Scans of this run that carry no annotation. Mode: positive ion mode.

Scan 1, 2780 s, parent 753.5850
main peaks:
146.9798, 184.0733, 551.5090, 573.4940, 697.4663, 698.4879
other peaks:
239.2396, 361.2704, 392.2862, 441.2440, 442.2575, 484.2917, 516.8101, 550.4935, 552.5164, 571.4689, 572.4868, 573.5850, 574.4668, 574.5475, 599.5125, 695.4569, 699.4736, 738.7006, 750.5350, 751.5354, 751.5737

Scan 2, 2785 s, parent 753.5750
main peaks:
146.9839, 184.0741, 551.5038, 571.4667, 573.4886, 574.4783, 695.4704, 697.4741, 750.5627, 753.5692
other peaks:
147.9842, 237.2069, 239.2389, 307.3053, 361.2780, 362.2789, 392.2968, 441.2326, 476.3112, 478.3210, 481.1551, 500.2975, 549.4722, 552.5093, 570.5228, 609.5318, 694.5215, 696.4764, 698.4662, 732.6165, 750.5137

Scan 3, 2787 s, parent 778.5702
main peaks:
146.9802, 184.0739, 599.5060
other peaks:
95.0779, 140.0762, 239.2353, 240.2456, 265.2581, 364.0187, 467.2468, 481.3598, 577.5258, 578.5226, 599.5732, 600.5063, 607.3652, 639.5621, 713.8578, 723.5085, 724.5400, 756.5137, 756.5567, 774.4713, 774.5495, 774.6467

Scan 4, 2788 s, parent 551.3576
main peaks:
551.3555
other peaks:
116.8560, 170.0919, 186.0870, 287.1536, 295.1917, 360.8514, 386.7588, 395.7746, 465.2443, 466.2655

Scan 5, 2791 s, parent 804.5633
main peaks:
184.0744
other peaks:
146.9817, 185.0780, 208.0023, 600.5380, 601.5193, 608.7728, 621.4945, 623.4847, 747.4955, 749.5345, 756.5340, 801.6602

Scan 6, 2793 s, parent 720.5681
main peaks:
184.0729
other peaks:
105.0687, 123.0800, 123.1120, 125.0006, 185.0795, 203.1803, 266.2806, 269.2327, 279.2713, 361.2734, 364.2656, 583.5019, 718.5798, 720.5727

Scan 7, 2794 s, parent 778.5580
main peaks:
146.9795, 184.0729, 577.5195, 778.5463
other peaks:
124.9996, 135.1159, 184.1084, 185.0683, 265.2527, 337.2657, 387.2978, 388.2809, 392.2933, 467.2650, 504.3537, 526.3273, 573.4798, 578.4935, 599.5105, 602.7387, 723.4990, 724.5074, 732.7686, 740.5365, 775.5900

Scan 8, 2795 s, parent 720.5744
main peaks:
184.0732
other peaks:
131.0857, 133.0972, 185.0738, 203.1810, 266.2838, 279.2728, 361.2725, 364.2623, 583.5018, 718.5863

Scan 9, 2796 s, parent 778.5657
main peaks:
146.9796, 184.0721, 577.5214, 599.4989
other peaks:
185.0772, 307.3009, 385.2703, 387.2705, 388.2718, 478.3259, 573.4664, 578.5193, 723.4703, 724.4771, 724.5334, 757.5302, 760.5853, 776.5620, 778.5546

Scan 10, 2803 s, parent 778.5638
main peaks:
146.9815, 184.0736, 599.4962
other peaks:
185.0713, 360.3450, 387.2906, 392.2778, 478.3437, 504.3252, 573.4782, 577.5146, 578.5279, 600.5050, 723.5017, 724.4962, 726.5784, 754.5593, 756.5291, 756.5639, 774.5991, 775.5165, 776.5514, 778.5529

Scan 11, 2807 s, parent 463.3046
main peaks:
463.3041
other peaks:
186.0837, 215.0904, 313.1985

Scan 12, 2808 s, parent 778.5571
main peaks:
146.9812, 184.0718
other peaks:
185.0776, 239.2441, 265.2721, 308.3007, 361.2888, 387.2842, 392.2868, 393.3033, 467.2712, 573.4589, 573.4965, 575.5056, 577.5175, 578.4754, 597.4763, 599.5014, 599.5651, 600.4807, 635.5535, 637.5551, 641.5931, 723.4910, 724.4595, 756.5505, 757.5488, 774.5930, 775.6351, 776.5439, 776.5779, 778.5555

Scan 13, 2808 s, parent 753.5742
main peaks:
146.9807, 184.0740, 546.3541, 551.5059, 573.4828, 697.4696
other peaks:
164.0011, 330.2620, 337.2782, 361.2755, 363.2376, 385.2600, 441.2213, 448.8847, 478.3377, 487.2849, 547.3408, 550.5062, 552.5115, 570.5081, 571.4666, 574.4972, 575.4886, 611.5355, 614.3245, 695.4552, 696.4735, 698.4708, 724.4969, 743.5849, 749.5615, 750.5413, 753.5648

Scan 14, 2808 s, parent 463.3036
main peaks:
463.3040
other peaks:
156.0743, 186.0882, 240.9218, 338.1667, 377.1925, 378.2021, 461.2905

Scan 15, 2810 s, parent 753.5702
main peaks:
146.9801, 184.0745, 551.5085, 573.4848, 697.4746
other peaks:
95.0797, 104.1031, 163.1593, 164.0106, 293.2360, 327.2978, 361.2667, 388.2806, 390.2701, 392.2867, 441.2321, 485.2899, 487.2799, 500.2918, 546.3495, 549.4872, 552.5105, 569.4497, 570.5025, 571.4724, 571.5432, 572.4643, 574.4951, 614.3521, 695.4649, 696.4775, 698.4876, 728.8349, 734.5278, 751.5457

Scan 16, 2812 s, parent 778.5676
main peaks:
146.9817, 184.0744, 599.4928
other peaks:
104.1068, 125.0014, 149.1296, 185.0769, 207.9895, 387.2917, 392.2898, 418.3115, 441.2422, 478.3517, 479.3414, 566.3499, 573.4919, 577.5215, 578.5085, 580.7001, 600.5012, 623.5056, 723.4814, 723.4907, 750.1950, 754.5266, 756.5485, 757.5319, 774.6072, 775.4644, 778.5596

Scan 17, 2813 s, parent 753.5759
main peaks:
146.9824, 184.0744, 551.5055, 573.4840, 697.4752
other peaks:
109.0620, 239.2290, 361.2699, 386.2809, 390.2647, 392.3080, 441.2349, 477.3300, 478.3210, 487.2778, 546.3935, 549.4975, 552.5054, 553.5059, 570.5151, 570.5625, 571.4774, 572.4614, 572.4873, 574.4823, 694.5226, 695.4725, 696.4562, 698.4777, 710.3867, 734.5536, 750.5539, 751.5447, 753.5724

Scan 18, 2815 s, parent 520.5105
main peaks:
184.0743
other peaks:
104.1047, 124.9970, 166.0644, 258.1110, 341.3028, 458.8407, 506.3656

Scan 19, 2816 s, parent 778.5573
main peaks:
146.9816, 184.0737, 599.4972
other peaks:
124.9959, 139.1108, 249.1860, 387.2884, 388.2807, 467.2644, 479.3336, 503.3301, 551.7712, 577.5195, 595.4550, 600.4993, 690.6934, 723.4673, 756.5460, 757.5366, 774.6345, 775.4999, 775.6265, 776.5262, 778.5464

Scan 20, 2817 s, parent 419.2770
main peaks:
419.2777
other peaks:
112.0471, 125.0026, 171.0612, 222.9054, 240.9234, 293.1370, 294.1306, 313.2144, 321.2129, 333.1677, 339.2199, 398.8295, 399.7891

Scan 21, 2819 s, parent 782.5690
main peaks:
184.0739
other peaks:
146.9823, 185.0747, 599.5032, 600.5005, 782.5665

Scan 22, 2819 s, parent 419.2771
main peaks:
419.2749
other peaks:
142.0575, 155.0752, 222.9079, 333.1815, 340.2180, 417.2776

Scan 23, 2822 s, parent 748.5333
main peaks:
184.0732
other peaks:
105.0811, 119.0928, 120.9677, 133.1022, 135.0719, 145.0933, 146.9882, 164.0134, 169.7952, 185.0733, 203.1834, 266.2864, 279.2627, 361.2557, 361.2859, 385.2744, 386.2837, 390.2672, 417.2491, 464.2321, 505.7695, 549.4985, 570.5046, 605.5475, 605.6017, 606.4846, 606.5424, 621.4931, 703.4733, 711.3889, 734.5898, 735.5676, 746.5092, 746.5964, 748.5228

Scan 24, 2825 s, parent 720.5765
main peaks:
184.0743
other peaks:
124.9991, 129.0686, 185.0758, 203.1795, 266.2856, 361.2729, 364.2585, 364.2941, 718.5721, 720.5764

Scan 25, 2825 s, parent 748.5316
main peaks:
184.0745, 746.5050, 746.6063
other peaks:
107.0910, 119.0831, 120.9658, 128.0112, 130.0755, 146.9819, 164.0124, 185.0819, 266.2833, 279.2720, 359.2527, 361.2741, 365.2561, 385.2804, 386.2512, 386.2751, 387.3051, 417.2289, 441.2371, 463.2304, 464.2195, 478.3372, 551.5203, 552.5114, 573.4724, 605.4839, 605.5471, 606.4905, 607.5130, 663.4434, 693.4897, 703.4626, 709.3723

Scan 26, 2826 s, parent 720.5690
main peaks:
184.0741
other peaks:
124.9998, 129.0563, 135.1124, 185.0718, 203.1862, 266.2882, 269.2259, 361.2793, 364.2575, 365.2917, 583.5056, 589.7931, 718.5790, 720.5593

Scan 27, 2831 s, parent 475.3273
main peaks:
475.3231
other peaks:
295.2053, 472.3593

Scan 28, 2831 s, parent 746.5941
main peaks:
184.0731
other peaks:
95.0817, 104.1028, 107.0880, 111.1145, 117.0676, 120.9652, 133.0987, 146.9812, 151.1167, 164.0099, 185.0773, 279.2633, 364.2558, 385.2745, 386.2625, 551.5152, 605.4811, 605.5443, 606.4786, 629.4045, 703.4593, 734.5648, 742.5170, 744.5634, 746.5922

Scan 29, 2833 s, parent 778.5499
main peaks:
146.9805, 184.0715, 599.4991
other peaks:
125.0011, 147.0014, 147.9801, 159.1137, 185.0773, 239.2347, 361.2828, 387.2914, 392.2786, 393.3149, 573.4850, 577.5127, 578.5163, 595.4475, 595.4837, 723.4839, 754.5030, 756.5188, 775.5226, 775.6138, 776.5638, 776.6417, 778.5583

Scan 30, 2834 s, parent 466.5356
main peaks:
466.5340
other peaks:
242.2758, 243.2867, 464.2986

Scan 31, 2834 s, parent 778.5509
main peaks:
146.9814, 184.0729
other peaks:
185.0713, 239.2445, 341.2192, 385.2570, 441.2560, 577.5055, 578.5176, 595.4681, 599.5019, 603.7205, 638.5404, 723.4904, 724.4856, 756.5455, 757.5527, 758.5603, 776.8598, 778.5500

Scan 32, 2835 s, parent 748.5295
main peaks:
184.0724
other peaks:
95.0841, 107.0847, 120.9649, 125.0027, 137.1355, 146.9828, 164.0045, 185.0753, 203.1853, 279.2723, 364.2491, 385.2720, 466.5280, 552.5026, 592.7546, 605.4982, 605.5437, 606.5479, 607.5233, 608.5211, 703.4668, 746.5170, 746.5826, 746.6183, 748.5277

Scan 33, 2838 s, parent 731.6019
main peaks:
184.0743
other peaks:
185.0765

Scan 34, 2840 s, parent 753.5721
main peaks:
146.9827, 184.0744, 361.2783, 551.5045, 573.4917, 697.4790, 698.4830
other peaks:
185.0812, 239.2362, 364.2834, 386.2656, 392.2931, 441.2327, 500.3119, 549.4979, 550.5095, 552.4999, 570.5137, 571.4708, 572.4773, 574.4790, 611.5537, 614.5500, 694.4935, 695.4595, 696.4666, 750.5142, 750.6180, 751.5238

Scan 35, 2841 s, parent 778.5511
main peaks:
146.9821, 184.0732, 599.4981
other peaks:
185.0734, 239.2326, 389.2847, 392.2929, 466.5175, 573.4844, 574.4949, 577.5228, 578.5309, 596.4593, 600.5095, 638.5602, 723.4979, 724.5015, 756.5400, 756.5928, 757.5494, 774.6140, 775.5363, 775.5920, 776.0479, 776.5630

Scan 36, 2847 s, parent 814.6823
main peaks:
184.0732
other peaks:
63.0820, 146.9830, 150.1302, 185.0752, 186.0902, 262.0456, 606.5465, 629.5377, 633.5980, 759.5175, 783.5587, 809.5694, 810.5870, 810.7187, 811.5045, 811.5754, 812.6087, 812.6963

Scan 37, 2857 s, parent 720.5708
main peaks:
184.0736, 361.2750, 720.5654
other peaks:
94.9249, 157.1292, 163.1454, 164.0076, 184.1192, 185.0727, 201.1612, 269.2237, 279.2693, 332.3820, 361.3336, 362.2840, 364.2668, 583.4973, 681.4735, 718.5627, 718.6988

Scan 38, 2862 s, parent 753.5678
main peaks:
146.9828, 184.0732, 551.5064, 573.4840, 574.4946, 697.4764
other peaks:
144.0788, 164.0088, 185.0788, 239.2304, 361.2841, 363.2797, 390.2798, 393.3084, 478.3286, 549.4935, 550.4811, 552.4952, 567.3783, 571.4686, 572.4825, 695.4570, 696.4930, 698.4787, 699.4788, 726.5425, 749.5276, 750.5457, 750.9848, 751.4360, 751.4811, 751.5370, 753.5662

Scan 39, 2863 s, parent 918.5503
main peaks:
146.9741, 599.4986, 600.5080, 723.4774, 725.4938, 782.5464, 783.5682, 785.3801, 790.0128

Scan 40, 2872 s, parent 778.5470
main peaks:
146.9812, 184.0719, 599.4890, 778.5356
other peaks:
104.1069, 124.1195, 149.1332, 185.0752, 385.2584, 387.2878, 551.5072, 573.5074, 577.5269, 578.5236, 595.4549, 596.4388, 597.5020, 598.5705, 600.4999, 623.5098, 723.4856, 724.4764, 754.5374, 756.5389, 757.5448, 774.5275, 775.6415, 776.5795

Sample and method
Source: Homo sapiens
MS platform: maXis
Study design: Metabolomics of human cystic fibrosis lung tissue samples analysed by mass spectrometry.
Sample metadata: method: maXis instrument; clinical group: cystic fibrosis; material: lung tissue
Dataset: CysticFibrosis LungTissue
Repository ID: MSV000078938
